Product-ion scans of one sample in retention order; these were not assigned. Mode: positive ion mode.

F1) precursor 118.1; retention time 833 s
mass int
57.9 5
58.1 100
59.1 26
59.9 13
61.9 17
71.9 17
72.9 6
76.9 35
118.1 64

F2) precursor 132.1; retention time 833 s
mass int
55.9 6
61.9 14
62.9 100
90.9 54
103.0 8
104.0 57
131.9 9
132.0 4

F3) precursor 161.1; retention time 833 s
mass int
91.1 77
105.1 100
115.1 90
118.1 10
119.1 10
119.1 48
131.1 76
133.1 41
133.1 61
146.1 48
161.1 79
161.1 17
161.1 17

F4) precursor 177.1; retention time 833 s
mass int
57.9 23
59.9 10
72.9 7
91.1 12
94.9 100
105.1 17
115.1 9
121.0 9
127.0 20
131.1 19
135.9 77
149.0 44
149.1 10
177.1 34

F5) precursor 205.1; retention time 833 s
mass int
119.1 8
123.1 100
135.1 4
205.1 7
205.2 30

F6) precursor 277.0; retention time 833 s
mass int
79.1 15
129.9 34
131.1 43
133.1 15
137.1 5
149.1 46
151.1 21
191.0 23
193.1 6
204.8 6
207.0 45
207.0 100
217.9 37
221.1 13
259.2 20
277.1 21
277.1 70
277.2 14
277.2 56
277.2 28
277.2 42
277.2 7

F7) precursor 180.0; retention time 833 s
mass int
52.9 12
73.0 42
108.1 34
134.1 38
139.0 59
180.1 100
180.1 67
180.2 67
180.2 67

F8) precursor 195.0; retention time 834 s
mass int
65.0 21
77.0 49
89.1 12
93.0 13
95.0 55
121.0 46
123.1 5
139.0 12
149.0 5
149.1 54
149.1 12
163.1 9
167.1 100
177.2 6
195.1 38
195.1 9
195.1 8
195.1 6
195.2 14

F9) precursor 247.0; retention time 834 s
mass int
91.1 6
93.1 4
121.1 18
124.1 28
129.1 5
135.1 10
165.1 4
189.2 8
201.2 4
218.9 11
247.1 34
247.1 7
247.1 23
247.2 100
247.2 16
247.2 2
247.2 27

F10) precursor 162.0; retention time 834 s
mass int
57.9 12
70.1 24
72.0 13
73.0 100
91.1 10
116.0 11
116.1 76
144.1 6
144.1 6
146.1 17
162.1 13
162.1 46
162.1 44

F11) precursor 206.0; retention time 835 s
mass int
81.1 22
92.1 46
123.1 86
124.1 100
160.1 15
206.1 17
206.1 26
206.1 69
206.2 77

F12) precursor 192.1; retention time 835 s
mass int
105.1 100
192.1 57
192.2 57

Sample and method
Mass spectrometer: ABI Sciex 5600 TripleTOF
Preparation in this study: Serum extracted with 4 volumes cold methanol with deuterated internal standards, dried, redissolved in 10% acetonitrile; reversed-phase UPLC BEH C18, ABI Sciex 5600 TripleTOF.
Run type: standard
This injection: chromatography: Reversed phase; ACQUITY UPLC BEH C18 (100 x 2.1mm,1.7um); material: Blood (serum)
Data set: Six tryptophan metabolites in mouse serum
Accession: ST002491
